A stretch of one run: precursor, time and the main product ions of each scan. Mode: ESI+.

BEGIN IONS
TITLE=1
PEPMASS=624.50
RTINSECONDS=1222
610.1862 100
355.0727 67
611.1863 67
621.4036 56
613.2056 51
612.1863 50
540.4478 46
600.4681 40
356.0674 34
575.2617 33
END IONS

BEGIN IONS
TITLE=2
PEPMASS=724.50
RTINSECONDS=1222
703.5737 100
184.0728 96
704.5743 48
705.5764 13
628.4960 11
709.4360 9
185.0755 8
720.5627 8
719.5642 7
702.5460 7
END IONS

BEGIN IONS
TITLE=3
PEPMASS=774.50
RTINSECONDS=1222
760.5822 100
184.0725 73
761.5870 50
756.5524 34
758.5656 27
768.5731 20
757.5517 17
762.5858 17
759.5575 13
769.5815 10
END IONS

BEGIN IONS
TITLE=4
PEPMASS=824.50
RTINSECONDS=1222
806.5671 100
807.5693 56
184.0716 41
810.5940 39
811.5938 32
808.5694 22
812.6115 17
820.5197 8
809.5691 7
818.5095 6
END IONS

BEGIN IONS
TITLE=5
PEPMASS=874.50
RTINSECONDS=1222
599.5078 100
869.5408 88
859.5451 76
660.4236 65
865.5438 58
627.5382 58
851.5750 58
857.5139 56
704.4221 54
850.6044 53
END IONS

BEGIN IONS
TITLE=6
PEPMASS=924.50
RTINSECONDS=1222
921.9980 100
906.4891 88
627.5466 85
908.7189 75
906.6957 75
562.3312 74
628.5316 74
694.3749 70
908.5245 66
908.2423 66
END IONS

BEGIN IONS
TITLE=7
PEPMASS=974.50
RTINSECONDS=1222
965.5098 100
900.1914 75
964.4657 55
696.3827 47
676.4276 46
959.5622 45
562.3172 45
964.1213 43
848.5862 42
741.5323 42
END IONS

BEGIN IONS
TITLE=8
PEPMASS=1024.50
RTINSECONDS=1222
942.1777 100
944.1897 100
958.1509 92
1012.7554 90
1016.7027 90
741.4978 85
1003.6728 80
962.1588 70
1006.4037 68
1002.6798 67
END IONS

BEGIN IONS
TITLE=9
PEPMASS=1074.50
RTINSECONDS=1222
1062.5630 100
1068.6362 90
1054.6520 75
799.5471 72
1070.7867 62
741.5368 57
1062.2626 48
1053.7778 41
1054.3011 41
112.8920 40
END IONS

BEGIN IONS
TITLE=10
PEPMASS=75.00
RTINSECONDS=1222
59.0482 100
53.0010 14
61.0284 11
60.0440 10
69.0446 6
53.0387 6
60.0834 5
70.0631 4
58.8748 4
55.0551 3
END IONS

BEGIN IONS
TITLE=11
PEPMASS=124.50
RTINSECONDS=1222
118.0871 100
58.0655 54
59.0503 48
65.0399 32
121.0287 28
59.0737 21
108.0792 15
122.0957 15
117.0713 13
73.0679 13
END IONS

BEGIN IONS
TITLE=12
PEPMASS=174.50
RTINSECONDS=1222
158.1539 100
149.0227 55
135.0471 17
102.0908 15
158.0986 14
171.1494 13
73.0648 12
150.0275 11
172.1036 11
133.0627 11
END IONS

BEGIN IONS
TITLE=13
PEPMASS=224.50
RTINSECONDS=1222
149.0242 100
205.1609 60
219.1775 36
220.1790 28
159.0688 25
217.1078 20
203.1424 18
158.0272 14
207.1658 13
161.0928 13
END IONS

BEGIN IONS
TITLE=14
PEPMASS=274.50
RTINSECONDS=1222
149.0233 100
150.0253 11
270.2790 9
256.2992 7
205.0863 5
57.0698 3
121.0295 2
201.0470 2
251.1881 2
255.1694 1
END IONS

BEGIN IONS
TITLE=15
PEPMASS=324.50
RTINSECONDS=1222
304.2990 100
317.1181 85
147.0809 73
281.2444 69
317.2464 64
301.1463 60
309.2254 55
283.2591 46
321.2386 45
112.8945 35
END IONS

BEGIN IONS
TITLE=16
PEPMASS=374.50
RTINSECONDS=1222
149.0237 100
195.1244 94
366.2987 60
112.8957 40
163.0765 40
363.3147 39
360.3633 38
333.2833 38
368.3918 36
341.2645 35
END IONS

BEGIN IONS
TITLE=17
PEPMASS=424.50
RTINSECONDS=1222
185.0821 100
129.0186 62
329.1605 50
139.0037 46
239.1503 42
259.1554 41
157.0145 37
273.0993 30
403.2341 28
217.0347 26
END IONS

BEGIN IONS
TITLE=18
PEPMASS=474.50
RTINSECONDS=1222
466.3265 100
468.3823 86
283.1737 70
445.1169 58
341.0168 42
467.3317 42
429.0862 28
469.3913 25
451.3601 21
294.3154 21
END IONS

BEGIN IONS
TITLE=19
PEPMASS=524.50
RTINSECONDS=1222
510.3912 100
184.0734 69
508.3729 36
511.3944 34
104.1075 27
487.2921 20
509.3726 20
507.3551 19
281.0501 18
512.4051 18
END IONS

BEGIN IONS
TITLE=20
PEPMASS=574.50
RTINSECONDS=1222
562.3286 100
403.1453 55
556.4449 38
550.6288 36
147.0813 30
563.3385 29
550.3849 26
561.3636 25
569.4329 25
503.2528 22
END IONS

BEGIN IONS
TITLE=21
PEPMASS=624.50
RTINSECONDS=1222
610.1808 100
611.1801 66
355.0712 56
621.3984 55
612.1769 54
540.4448 47
600.4626 40
613.1959 36
575.2494 32
356.0706 31
END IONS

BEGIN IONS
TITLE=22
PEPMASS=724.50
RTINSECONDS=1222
703.5703 100
184.0722 83
704.5706 48
705.5737 18
709.4433 13
628.4982 8
702.5408 8
185.0747 7
716.5302 6
711.4619 6
END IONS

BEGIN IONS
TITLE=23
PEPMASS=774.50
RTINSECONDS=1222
760.5853 100
184.0731 76
761.5869 52
756.5529 42
758.5663 24
757.5555 18
759.5646 18
768.5751 16
762.5928 14
772.5836 10
END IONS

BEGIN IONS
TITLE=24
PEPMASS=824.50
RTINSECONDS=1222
806.5685 100
807.5698 56
810.5949 43
184.0732 39
811.6060 27
808.5754 20
812.6052 18
820.5141 12
822.5265 11
441.1891 7
END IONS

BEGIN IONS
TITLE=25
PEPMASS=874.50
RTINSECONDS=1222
859.5114 100
857.5505 90
850.5826 79
866.5225 72
599.5199 72
854.5872 65
790.3732 62
869.5686 61
851.6107 60
627.5419 60
END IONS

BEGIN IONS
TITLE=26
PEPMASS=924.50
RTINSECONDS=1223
844.5266 100
912.5175 97
562.3270 84
900.6064 80
887.5797 77
908.6799 73
922.0179 71
692.3764 64
922.6358 63
922.6794 63
END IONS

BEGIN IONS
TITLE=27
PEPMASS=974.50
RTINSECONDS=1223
741.5278 100
548.3353 71
952.6311 67
963.6224 67
966.6785 57
696.3718 53
964.1329 46
958.5046 46
953.1780 46
900.1734 45
END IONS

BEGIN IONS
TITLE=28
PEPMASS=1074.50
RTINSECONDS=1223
1069.5842 100
562.3234 91
944.1463 81
956.1189 61
1070.7947 50
1051.5563 50
741.5402 48
1054.5717 43
614.2063 41
822.5491 38
END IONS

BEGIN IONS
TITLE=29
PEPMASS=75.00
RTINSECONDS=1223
59.0499 100
69.0460 15
53.0029 13
60.0514 10
61.0428 5
61.0288 5
55.0559 4
70.0656 3
53.0382 3
50.0170 3
END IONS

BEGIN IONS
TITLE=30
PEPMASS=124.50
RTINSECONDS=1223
118.0864 100
59.0501 55
58.0649 52
65.0377 34
121.0306 17
73.0649 16
79.0530 14
122.0967 14
91.0546 13
59.0726 12
END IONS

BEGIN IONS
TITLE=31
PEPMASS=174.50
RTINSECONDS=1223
158.1522 100
149.0228 58
135.0421 19
162.1163 14
169.0830 13
135.1033 12
158.0939 12
102.0896 12
121.0255 12
170.0943 12
END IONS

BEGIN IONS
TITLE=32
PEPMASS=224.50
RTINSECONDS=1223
149.0216 100
205.1588 60
219.1737 29
159.0628 26
220.1786 25
140.9981 21
145.0987 19
206.1606 18
129.0688 18
217.1055 14
END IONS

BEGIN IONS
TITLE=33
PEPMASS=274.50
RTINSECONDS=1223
149.0234 100
150.0260 14
270.2789 8
205.0844 6
256.3005 6
57.0691 4
121.0286 4
201.0466 3
151.0296 2
269.2409 2
END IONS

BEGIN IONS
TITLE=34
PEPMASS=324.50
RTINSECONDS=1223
304.2999 100
317.1166 73
147.0818 68
281.2449 67
267.2145 49
321.2406 46
301.1429 45
112.8971 45
317.2480 41
299.2920 40
END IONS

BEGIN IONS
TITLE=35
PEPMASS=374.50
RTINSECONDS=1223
149.0231 100
195.1218 87
363.3071 54
371.3085 48
112.8962 46
366.2963 38
333.2839 35
185.0810 35
357.2419 34
341.0952 28
END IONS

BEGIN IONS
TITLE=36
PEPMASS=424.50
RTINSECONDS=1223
185.0797 100
129.0167 72
329.1594 47
259.1533 47
157.0121 43
139.0014 38
403.2315 29
273.0946 28
217.0327 27
361.2200 26
END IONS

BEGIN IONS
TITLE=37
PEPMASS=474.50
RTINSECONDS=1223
466.3289 100
468.3849 92
283.1720 74
341.0158 53
445.1176 34
429.0910 31
465.3014 30
467.3247 30
469.3743 27
133.0867 22
END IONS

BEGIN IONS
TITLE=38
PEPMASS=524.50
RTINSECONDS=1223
510.3924 100
184.0733 66
508.3786 39
511.3963 35
104.1074 28
507.3597 26
509.3787 18
487.2950 18
281.0526 18
512.4105 17
END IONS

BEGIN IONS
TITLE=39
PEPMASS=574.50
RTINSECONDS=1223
562.3285 100
403.1472 47
550.6299 35
556.4433 35
563.3367 31
550.3928 27
147.0817 26
551.6387 23
569.4316 22
184.0726 20
END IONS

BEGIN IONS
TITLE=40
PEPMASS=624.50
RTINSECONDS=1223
610.1864 100
621.3969 66
355.0699 62
611.1804 58
600.4634 49
540.4485 43
612.1797 35
613.1900 35
601.4672 32
575.2564 31
END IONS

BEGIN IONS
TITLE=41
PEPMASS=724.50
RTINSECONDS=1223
703.5778 100
184.0732 90
704.5825 48
705.5796 18
709.4482 12
710.4644 8
628.4998 8
711.5044 7
706.5333 7
185.0745 7
END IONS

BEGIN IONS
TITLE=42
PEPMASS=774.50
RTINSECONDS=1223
760.5884 100
184.0740 78
761.5941 52
756.5580 35
758.5679 24
768.5815 22
757.5549 18
762.5898 18
759.5710 11
769.5897 9
END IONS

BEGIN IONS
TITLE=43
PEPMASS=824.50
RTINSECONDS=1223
806.5732 100
807.5815 54
810.6052 45
184.0745 39
441.1900 28
811.6059 27
808.5778 25
812.6055 20
425.2148 15
442.1919 10
END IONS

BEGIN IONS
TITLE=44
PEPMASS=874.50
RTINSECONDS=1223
599.5013 100
855.5513 93
600.4988 76
857.5150 73
856.5767 60
864.5087 53
674.4098 48
872.5577 47
870.6215 45
868.4865 45
END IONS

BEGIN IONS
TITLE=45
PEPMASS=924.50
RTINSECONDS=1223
798.5369 100
908.2500 84
919.4811 78
627.5377 75
906.2781 73
900.5570 72
922.0030 64
922.6705 60
912.5414 59
901.5786 57
END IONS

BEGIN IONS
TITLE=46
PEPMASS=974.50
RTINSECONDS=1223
958.1703 100
968.2115 77
952.5799 68
960.1753 66
963.4818 56
562.3292 51
966.1473 50
900.1891 49
971.6772 40
951.5593 40
END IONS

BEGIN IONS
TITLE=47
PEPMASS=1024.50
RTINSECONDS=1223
1010.7262 100
1005.3852 73
928.1562 67
1010.5771 66
563.3080 61
1008.7329 59
1002.0967 58
576.3386 56
1022.4728 56
1019.7020 56
END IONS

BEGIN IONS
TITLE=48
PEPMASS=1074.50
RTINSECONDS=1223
1052.3744 100
1062.6705 80
798.5604 73
1068.6304 64
1054.4736 60
1069.2546 56
1056.6667 56
741.5290 54
942.1893 53
1051.8654 48
END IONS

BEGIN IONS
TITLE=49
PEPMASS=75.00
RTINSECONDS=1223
59.0497 100
53.0011 15
69.0440 12
61.0287 9
60.0506 9
53.0392 5
62.0363 4
55.0560 3
65.0386 3
51.0221 2
END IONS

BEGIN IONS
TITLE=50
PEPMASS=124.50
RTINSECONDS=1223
118.0860 100
58.0644 78
59.0482 70
65.0371 38
121.0293 35
72.0798 20
59.0713 18
77.0371 18
106.0628 15
122.0988 13
END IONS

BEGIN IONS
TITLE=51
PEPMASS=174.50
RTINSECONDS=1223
158.1528 100
149.0235 59
135.0441 21
133.0741 20
135.0967 19
172.1034 19
159.1574 17
102.0914 16
158.0931 14
170.0982 13
END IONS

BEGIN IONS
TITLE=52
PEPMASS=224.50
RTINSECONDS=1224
149.0244 100
205.1579 60
159.0651 24
217.1082 23
220.1841 22
177.0529 19
219.1730 17
173.0858 16
121.0300 16
218.0927 16
END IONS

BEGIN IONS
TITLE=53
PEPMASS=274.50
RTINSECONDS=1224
149.0241 100
150.0282 14
205.0859 8
270.2809 7
256.3021 6
57.0703 3
201.0466 3
121.0290 2
60.0799 1
74.0968 1
END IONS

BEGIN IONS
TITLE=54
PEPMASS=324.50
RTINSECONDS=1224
304.2996 100
317.1201 90
309.2266 86
267.2123 76
317.2481 69
112.8940 65
281.2494 63
301.1431 62
147.0808 58
285.2190 43
END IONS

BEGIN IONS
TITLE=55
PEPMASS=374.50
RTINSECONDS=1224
195.1214 100
149.0223 83
185.0802 47
363.3106 47
371.2395 42
129.0187 41
355.0803 38
360.3619 37
357.2466 35
366.2982 31
END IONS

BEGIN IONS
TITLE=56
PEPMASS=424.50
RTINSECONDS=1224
185.0798 100
129.0167 77
157.0117 47
329.1583 46
259.1534 45
139.0006 45
361.2223 29
403.2323 28
217.0338 28
273.0964 27
END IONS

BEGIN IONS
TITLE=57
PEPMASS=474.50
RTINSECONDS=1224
466.3288 100
468.3886 82
283.1763 69
445.1169 47
341.0197 46
429.0924 31
451.3604 28
451.3080 27
105.0712 26
465.3107 26
END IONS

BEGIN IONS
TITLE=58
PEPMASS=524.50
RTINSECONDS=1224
510.3911 100
184.0719 71
508.3728 48
489.2285 39
511.3937 38
281.0515 28
487.2886 28
104.1051 25
507.3550 25
509.3745 22
END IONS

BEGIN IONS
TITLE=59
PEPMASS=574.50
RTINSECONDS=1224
562.3315 100
550.6327 57
556.4407 49
403.1496 48
563.3325 45
561.3741 38
550.3826 35
147.0786 33
503.2546 26
564.3356 25
END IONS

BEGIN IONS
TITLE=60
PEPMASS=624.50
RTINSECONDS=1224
621.3991 100
610.1798 93
600.4634 73
611.1839 58
355.0710 52
601.4641 49
612.1766 49
540.4418 33
613.1892 32
605.4078 31
END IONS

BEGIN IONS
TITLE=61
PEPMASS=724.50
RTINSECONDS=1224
184.0725 100
703.5740 95
704.5784 53
705.5782 21
628.4936 14
709.4540 10
702.5576 9
717.5711 9
441.1870 7
706.5657 7
END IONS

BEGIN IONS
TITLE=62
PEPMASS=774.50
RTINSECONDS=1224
760.5857 100
184.0726 86
761.5912 54
756.5549 47
758.5648 30
757.5574 29
768.5739 21
759.5729 17
762.5872 12
769.5748 12
END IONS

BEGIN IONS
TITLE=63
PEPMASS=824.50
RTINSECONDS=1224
806.5703 100
807.5764 53
441.1877 52
184.0726 39
810.6021 35
425.2148 23
811.6094 23
808.5782 20
442.1923 17
812.6049 15
END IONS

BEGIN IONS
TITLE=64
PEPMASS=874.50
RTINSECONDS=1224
851.5612 100
872.5696 76
855.5388 72
867.4749 71
599.5098 65
866.5172 59
798.5385 57
870.5508 56
858.4874 54
854.5630 54
END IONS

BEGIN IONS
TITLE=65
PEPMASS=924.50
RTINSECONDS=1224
527.1877 100
919.4845 54
528.1875 49
907.2612 46
922.6703 42
627.5469 39
529.1806 31
748.3521 30
901.5646 29
628.5306 29
END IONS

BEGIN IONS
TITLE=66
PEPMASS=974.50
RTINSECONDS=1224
960.1395 100
966.7424 100
678.3990 87
963.4978 84
916.1956 83
562.3234 77
958.1756 73
963.4014 69
958.4284 69
956.1778 69
END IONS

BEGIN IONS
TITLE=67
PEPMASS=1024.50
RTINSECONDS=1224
562.3263 100
944.2114 93
1000.6399 88
1012.7197 68
960.1539 67
1019.5837 62
946.1912 59
942.1776 53
1006.1018 51
962.1736 47
END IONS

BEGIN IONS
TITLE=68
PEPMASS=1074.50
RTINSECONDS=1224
741.5289 100
1057.6158 82
798.5270 81
962.1700 79
548.3507 78
441.1965 74
1069.7247 73
562.3259 72
1008.1096 70
942.2076 68
END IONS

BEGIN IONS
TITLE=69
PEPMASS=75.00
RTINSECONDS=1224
59.0500 100
53.0035 13
69.0459 9
60.0483 8
61.0289 6
55.0564 4
65.0377 4
58.0275 4
70.0458 4
53.0396 3
END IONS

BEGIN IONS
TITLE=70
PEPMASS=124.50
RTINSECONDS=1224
118.0851 100
59.0483 64
58.0654 37
65.0377 29
121.0290 24
91.0532 15
59.0714 12
73.0657 12
108.0799 11
122.0961 11
END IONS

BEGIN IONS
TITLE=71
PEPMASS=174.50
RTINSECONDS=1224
158.1531 100
149.0217 50
135.0421 18
162.1081 17
158.0945 16
102.0897 14
163.0392 14
157.0881 13
163.1220 12
57.0701 11
END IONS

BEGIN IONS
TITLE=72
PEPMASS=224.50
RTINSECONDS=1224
149.0238 100
205.1590 52
159.0648 22
217.1089 20
220.1845 19
177.0563 17
219.1796 15
145.1000 14
121.0274 12
112.8940 12
END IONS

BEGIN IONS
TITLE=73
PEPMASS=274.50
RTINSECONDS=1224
149.0220 100
150.0257 11
205.0845 8
270.2785 7
256.3003 6
121.0275 3
57.0689 3
201.0457 2
158.1540 2
60.0804 2
END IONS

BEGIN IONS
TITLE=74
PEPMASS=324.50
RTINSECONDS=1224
317.2466 100
309.2282 54
129.0198 52
319.3001 52
281.2487 49
147.0817 47
112.8951 44
285.2218 44
185.0831 41
304.3022 40
END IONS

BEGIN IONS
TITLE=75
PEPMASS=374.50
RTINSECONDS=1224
195.1208 100
185.0788 89
129.0173 81
149.0217 79
357.2432 48
112.8934 44
259.1531 42
363.3066 41
360.3577 41
317.2575 33
END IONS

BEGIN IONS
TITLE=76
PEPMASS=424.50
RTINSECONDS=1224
185.0806 100
129.0175 70
259.1541 48
157.0122 46
139.0027 45
329.1590 42
273.0965 30
217.0347 29
403.2326 28
361.2211 28
END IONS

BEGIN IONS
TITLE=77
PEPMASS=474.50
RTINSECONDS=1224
105.0704 100
466.3292 82
283.1753 67
468.3894 67
341.0158 38
445.1252 36
429.0901 26
451.3560 24
133.0869 23
469.3971 21
END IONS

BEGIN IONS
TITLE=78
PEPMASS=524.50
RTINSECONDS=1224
510.3892 100
489.2251 83
184.0731 67
508.3757 39
490.2305 33
511.3971 30
104.1064 28
281.0506 26
507.3581 24
105.0688 24
END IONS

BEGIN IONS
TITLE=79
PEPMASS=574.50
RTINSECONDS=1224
562.3227 100
403.1414 57
550.6228 56
556.4370 53
563.3266 41
551.6242 37
550.3875 36
147.0792 30
503.2525 26
570.4410 26
END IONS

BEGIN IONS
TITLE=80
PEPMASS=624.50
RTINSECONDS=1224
621.3993 100
610.1864 81
600.4700 63
601.4680 61
355.0709 58
611.1831 57
612.1800 49
605.4269 29
575.2563 28
613.1982 27
END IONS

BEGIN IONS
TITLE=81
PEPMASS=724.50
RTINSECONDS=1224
703.5790 100
184.0745 92
704.5808 52
705.5875 17
425.2144 11
185.0774 10
628.5007 8
709.4493 8
710.4572 7
706.5302 6
END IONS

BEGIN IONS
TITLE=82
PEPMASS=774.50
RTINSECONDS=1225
760.5834 100
184.0731 76
761.5888 43
756.5540 43
758.5654 27
762.5927 19
768.5784 16
757.5593 15
759.5641 13
769.5896 12
END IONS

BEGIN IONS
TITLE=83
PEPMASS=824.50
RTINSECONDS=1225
806.5668 100
441.1857 93
807.5690 56
425.2118 45
810.5985 44
184.0726 40
442.1907 31
811.6028 27
808.5723 23
812.6056 23
END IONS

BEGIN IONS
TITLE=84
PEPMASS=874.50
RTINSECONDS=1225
599.5029 100
854.5650 86
850.5612 78
855.5624 74
600.4986 69
660.4305 63
871.5529 62
861.4728 60
860.4743 58
870.5725 56
END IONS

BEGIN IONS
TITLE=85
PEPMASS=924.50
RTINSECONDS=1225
527.1871 100
528.1925 43
902.5036 23
627.5398 21
922.0005 19
562.3301 18
907.5291 15
906.2702 13
920.6619 12
917.4652 12
END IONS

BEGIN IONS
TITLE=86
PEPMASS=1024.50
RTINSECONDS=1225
527.1862 100
958.1719 91
1001.6049 89
1021.5922 82
441.1924 82
1014.6304 67
609.4569 67
741.5390 61
1003.1519 59
742.5598 57
END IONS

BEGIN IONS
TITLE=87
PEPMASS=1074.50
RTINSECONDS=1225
1057.5420 100
741.5471 99
1070.4353 66
1054.5527 66
1067.0527 55
1054.1478 55
960.1749 53
1059.3859 52
1054.7026 52
562.3226 48
END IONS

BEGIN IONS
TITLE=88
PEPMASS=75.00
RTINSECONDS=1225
59.0484 100
53.0006 15
69.0448 11
61.0292 9
70.0626 6
73.0610 5
60.0511 5
53.0388 3
58.0637 3
68.9954 3
END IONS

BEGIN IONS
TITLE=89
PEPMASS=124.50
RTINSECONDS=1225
118.0867 100
58.0647 69
59.0485 61
121.0276 38
65.0389 31
59.0709 28
114.0891 28
122.0977 23
80.0495 18
91.0535 16
END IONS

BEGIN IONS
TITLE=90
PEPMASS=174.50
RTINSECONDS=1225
158.1549 100
149.0238 36
135.0450 21
161.0995 18
102.0921 18
159.1588 15
159.0744 14
133.0678 14
57.0708 12
171.1499 12
END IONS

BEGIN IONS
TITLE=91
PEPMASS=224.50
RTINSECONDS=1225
149.0231 100
205.1570 69
159.0629 31
219.1740 26
207.1647 20
145.1012 19
220.1814 18
217.1069 16
160.0731 16
222.1147 16
END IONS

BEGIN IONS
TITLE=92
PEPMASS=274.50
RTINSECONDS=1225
149.0221 100
150.0258 9
270.2762 8
205.0853 8
256.2995 6
57.0691 3
121.0270 3
201.0458 2
269.2491 2
257.3038 1
END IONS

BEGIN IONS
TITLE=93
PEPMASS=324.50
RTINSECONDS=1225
317.1139 100
304.2984 96
139.0015 96
129.0174 92
317.2461 91
185.0796 86
281.2466 84
309.2225 81
285.2213 79
147.0797 69
END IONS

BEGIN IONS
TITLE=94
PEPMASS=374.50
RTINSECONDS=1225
185.0807 100
195.1215 99
149.0233 72
129.0180 61
363.3101 39
259.1573 36
133.0873 28
360.3608 26
112.8959 26
366.2996 25
END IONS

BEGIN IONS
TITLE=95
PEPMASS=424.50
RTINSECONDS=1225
185.0800 100
129.0170 67
259.1535 49
157.0123 47
139.0014 45
329.1592 41
217.0329 31
403.2314 29
273.0965 29
361.2218 28
END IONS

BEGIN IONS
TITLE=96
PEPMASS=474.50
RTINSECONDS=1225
105.0682 100
466.3274 55
283.1727 40
341.0143 33
445.1183 30
119.0480 30
468.3909 28
249.1113 26
451.3610 24
369.1716 24
END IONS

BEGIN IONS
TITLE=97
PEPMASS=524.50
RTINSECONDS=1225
489.2249 100
510.3896 77
184.0725 56
490.2303 50
105.0683 41
508.3744 30
249.1113 29
511.3946 22
369.1683 22
281.0504 20
END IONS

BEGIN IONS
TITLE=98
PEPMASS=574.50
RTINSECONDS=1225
562.3231 100
556.4398 63
550.6273 49
563.3321 42
403.1409 40
551.6257 36
560.3765 31
561.3873 31
570.4478 28
550.3866 27
END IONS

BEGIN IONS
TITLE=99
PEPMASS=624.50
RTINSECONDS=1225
610.1846 100
621.3942 88
611.1794 64
355.0685 58
600.4609 52
612.1824 44
540.4446 30
601.4703 29
622.4000 23
356.0699 21
END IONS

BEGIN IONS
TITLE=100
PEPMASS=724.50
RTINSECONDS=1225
703.5735 100
184.0734 98
704.5801 52
705.5786 19
706.5516 11
702.5367 11
709.4427 10
185.0752 8
717.5772 7
425.2141 7
END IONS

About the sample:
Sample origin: Homo sapiens
Mass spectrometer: TripleTOF 5600+
Study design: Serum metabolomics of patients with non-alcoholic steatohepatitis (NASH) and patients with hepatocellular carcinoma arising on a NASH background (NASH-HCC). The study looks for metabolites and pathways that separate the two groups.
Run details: material: serum; method: SWATH positive mode; clinical group: NASH without carcinoma
Study: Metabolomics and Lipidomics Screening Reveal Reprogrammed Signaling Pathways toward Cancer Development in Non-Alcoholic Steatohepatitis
